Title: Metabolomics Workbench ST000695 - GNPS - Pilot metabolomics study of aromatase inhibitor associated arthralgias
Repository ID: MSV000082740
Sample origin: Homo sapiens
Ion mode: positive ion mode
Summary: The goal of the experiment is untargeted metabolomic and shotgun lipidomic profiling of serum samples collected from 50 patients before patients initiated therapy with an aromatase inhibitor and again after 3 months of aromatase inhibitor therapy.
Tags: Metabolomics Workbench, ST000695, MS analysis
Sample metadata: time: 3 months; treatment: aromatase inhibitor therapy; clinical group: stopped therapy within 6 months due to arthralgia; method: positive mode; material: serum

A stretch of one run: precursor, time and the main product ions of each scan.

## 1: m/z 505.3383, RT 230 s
50-100% | 505.338
15-50% | 447.378
0-15% | 59.063	195.036	133.061	408.329	89.062

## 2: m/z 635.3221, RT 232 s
50-100% | 635.327
15-50% | 579.265	523.195
0-15% | 467.139	219.176	523.215	271.205	163.112	573.244	530.932	377.377	223.062	297.125	361.089	241.196	335.171	555.472	215.137	467.155	279.110	575.414

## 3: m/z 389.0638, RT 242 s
50-100% | 195.036
15-50% | 116.968	371.054
0-15% | 389.066	134.979	152.989

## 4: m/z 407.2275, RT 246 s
50-100% | 182.979	136.973	407.226	164.967	326.232	240.894
15-50% | 390.310	372.271	286.969	295.102	242.934	344.243	354.262	149.130	224.068	365.201	195.031	284.975	207.031	222.890	71.095	282.050	59.062	328.862
0-15% | 389.354	203.863	362.250	346.878

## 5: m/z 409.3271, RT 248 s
50-100% | 149.023	392.287
15-50% | 150.027	409.328	167.034
0-15% | 280.162	168.037	279.160	71.087	113.133	262.151	261.149	57.072	391.282

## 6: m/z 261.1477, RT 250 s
50-100% | 98.977
15-50% | 158.999	159.033	99.981	140.002	160.037	226.178	160.001	261.144
0-15% | 116.989	159.979	201.042	200.068	101.006	177.002	200.026	141.001	243.144	218.985	219.042	141.009	59.067	57.072	81.079	71.953

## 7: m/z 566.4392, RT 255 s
50-100% | 369.353
15-50% | 566.444
0-15% | 195.037	161.136	135.119	513.436	196.034	133.105	372.055	531.391	371.044	184.073	179.177

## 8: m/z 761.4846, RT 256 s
50-100% | 761.480	219.175
0-15% | 744.460	179.107

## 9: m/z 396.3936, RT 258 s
50-100% | 59.063	149.023
15-50% | 379.211	396.393
0-15% | 249.077	101.062	261.148	379.254	379.350	55.056	113.132	295.186	361.195	361.226	71.088	119.071	73.067	217.111	378.173	59.087

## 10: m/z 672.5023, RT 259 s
50-100% | 672.500
15-50% | 177.090
0-15% | 547.023	559.058	518.992	184.071	577.078	504.974	195.036	462.975	177.114

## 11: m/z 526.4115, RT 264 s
50-100% | 526.413	177.091
15-50% | 327.185
0-15% | 133.067	509.400	133.086

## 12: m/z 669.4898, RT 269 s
50-100% | 669.488
15-50% | 610.415	486.425
0-15% | 59.063	667.342	606.444	446.434	634.483	279.099	607.129	548.932	464.448

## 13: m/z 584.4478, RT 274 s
50-100% | 584.455
15-50% | 177.091
0-15% | 371.211	133.066	195.036	567.426	315.186	567.461	372.057	389.060	390.067	566.098

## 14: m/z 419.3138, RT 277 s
50-100% | 149.023	275.163
15-50% | 360.323	71.087	360.335	85.100
0-15% | 57.073	293.176	71.095

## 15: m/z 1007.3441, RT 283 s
50-100% | 1007.358
15-50% | 895.229	951.292
0-15% | 479.081

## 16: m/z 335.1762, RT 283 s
50-100% | 271.206	283.154	223.054
15-50% | 256.966	215.145	279.114	243.177	223.166	213.163	185.096	276.929	243.163	243.190

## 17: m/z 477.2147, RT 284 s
50-100% | 417.158
15-50% | 335.178	361.096	279.116	223.052
0-15% | 271.205	305.035	215.143	213.163	159.082	477.210	243.173	343.088

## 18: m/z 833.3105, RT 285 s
50-100% | 417.160
15-50% | 592.275
0-15% | 704.363	219.175	213.100	815.572	163.113	184.072	355.068	552.353	372.178	648.287	648.313	643.302	161.095	219.188	770.501

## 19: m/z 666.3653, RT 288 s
50-100% | 666.366	621.309
0-15% | 509.183	565.245	453.122	433.153

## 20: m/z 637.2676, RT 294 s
50-100% | 621.310
15-50% | 620.293	509.183	565.246
0-15% | 453.131	335.171	581.236	564.244	619.284	581.258	271.205

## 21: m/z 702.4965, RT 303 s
50-100% | 702.506
15-50% | 184.072
0-15% | 355.072	371.099	445.121	644.289	643.299	429.086	685.200	341.021	281.059	667.163	285.000	281.039	223.065	297.083	73.048	267.001	685.239	651.117	341.005	207.034	149.045	397.235	185.076

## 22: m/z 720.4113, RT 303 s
50-100% | 720.411
0-15% | 100.113	184.072	621.315	465.342	718.112	579.537

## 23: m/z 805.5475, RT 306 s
50-100% | 788.516	805.544	770.508
15-50% | 570.351	352.187	552.344
0-15% | 334.177	219.174	732.454	714.444	643.279	496.272	714.467	184.075	514.302

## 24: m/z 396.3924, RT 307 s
50-100% | 149.023	59.063	396.390	379.212
15-50% | 261.147	101.062
0-15% | 379.233	121.028	249.073	113.135	379.359	119.072	71.088	55.057	249.085	234.900	232.989	95.089	361.238	351.243	73.066	100.112	217.143

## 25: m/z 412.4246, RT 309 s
50-100% | 59.063	412.426
15-50% | 395.262	293.006	354.376	232.983	310.985
0-15% | 217.018	395.386	218.018	367.270	382.244	352.041	395.345	100.114	117.091	261.170	87.047	336.243	262.254	228.224	403.002	395.406	285.900	95.085	371.207	251.000	310.969

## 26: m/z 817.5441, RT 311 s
50-100% | 817.543	688.393
15-50% | 219.175	744.455	632.330	800.521
0-15% | 470.225	576.271	526.287	179.106	163.112	364.183	582.352	697.523	757.531	195.038	670.381	346.181	503.284	814.910	726.447	759.573

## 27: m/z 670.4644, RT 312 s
50-100% | 653.438	670.466	519.368
15-50% | 385.292
0-15% | 119.086	501.358	239.242	135.082	635.454	367.282	653.365	517.689	501.390	129.060

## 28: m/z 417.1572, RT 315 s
50-100% | 417.159	357.249
15-50% | 348.245
0-15% | 366.253	162.946	229.001	357.750	147.115	236.237	335.170	361.087	223.047	147.023	240.023	57.074	279.105	387.246	348.747	241.080	136.929	305.030	271.197

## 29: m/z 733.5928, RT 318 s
50-100% | 675.541
15-50% | 184.074	733.589

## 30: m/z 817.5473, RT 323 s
50-100% | 817.542	219.174	564.342
15-50% | 782.508	688.396	346.177	632.330
0-15% | 744.460	217.159	260.165	720.535	508.280	163.111	757.476	726.443	179.106	759.577

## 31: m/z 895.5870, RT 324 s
50-100% | 701.559
15-50% | 895.588	184.073

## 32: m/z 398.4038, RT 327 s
50-100% | 59.064
0-15% | 340.373	353.365	368.734	149.018	363.223	212.238

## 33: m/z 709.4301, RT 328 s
50-100% | 709.432
0-15% | 59.063	526.471	678.984	500.479	650.457	195.038

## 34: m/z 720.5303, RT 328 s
50-100% | 720.532	621.342
0-15% | 690.992	500.498	184.073	518.494	415.179	100.117

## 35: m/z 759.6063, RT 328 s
50-100% | 701.557
15-50% | 184.073

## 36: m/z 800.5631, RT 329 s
50-100% | 800.572
15-50% | 741.448	617.454	184.073
0-15% | 496.330	739.493	701.578	723.546	651.431	782.550	797.961	769.519	701.518	696.473

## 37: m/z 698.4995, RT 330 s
50-100% | 698.500
15-50% | 653.440
0-15% | 119.085	639.459	515.462	385.292	519.368	533.399	533.342	129.056

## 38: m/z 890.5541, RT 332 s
50-100% | 613.518
0-15% | 873.547	327.290

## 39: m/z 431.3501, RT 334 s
50-100% | 237.084	195.036
15-50% | 167.071	165.091	166.095	116.969
0-15% | 151.078	361.289	413.363	167.097	206.127	193.087	179.105	221.116	403.345	177.092	134.980	192.108	191.104	164.114	163.114	179.068	152.989	178.096	205.122	371.262	277.208	203.109

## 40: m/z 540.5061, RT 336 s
50-100% | 540.508
15-50% | 195.037	59.063	327.206
0-15% | 327.192	522.287	481.125	372.973	523.404	89.063

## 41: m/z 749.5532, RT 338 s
50-100% | 749.552
15-50% | 690.478
0-15% | 566.490	691.567	184.075	690.556	371.065	747.134

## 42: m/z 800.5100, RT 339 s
50-100% | 800.522
0-15% | 617.457	741.443	184.074	742.528	741.472	595.480	185.077	742.506	617.497	219.171	179.111	146.981	412.044

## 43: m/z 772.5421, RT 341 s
50-100% | 772.544
0-15% | 184.074	712.544	653.466	529.479	711.536	125.002

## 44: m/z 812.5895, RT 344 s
50-100% | 754.535
15-50% | 812.590
0-15% | 184.073	219.175

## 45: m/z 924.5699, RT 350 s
50-100% | 730.535
15-50% | 924.563
0-15% | 184.073

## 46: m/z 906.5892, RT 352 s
50-100% | 629.539
15-50% | 628.536	889.567	906.594	627.532
0-15% | 342.309	341.305

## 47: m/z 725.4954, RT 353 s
50-100% | 666.480	542.489
0-15% | 146.981	684.230	502.492	666.533

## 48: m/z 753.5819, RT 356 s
50-100% | 184.073	703.576	726.562	704.579	725.563
15-50% | 725.540	743.465	666.483
0-15% | 619.470	543.495	667.487	694.460	542.486	620.479	185.079	736.413	744.477	667.461	743.441	524.320	125.001	478.343	146.981	744.446	735.581	86.095	478.322	570.457

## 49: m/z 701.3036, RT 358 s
50-100% | 184.073
0-15% | 86.095

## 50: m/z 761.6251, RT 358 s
50-100% | 703.573
15-50% | 184.074
0-15% | 761.629

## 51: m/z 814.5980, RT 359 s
50-100% | 756.552
15-50% | 814.604
0-15% | 184.073
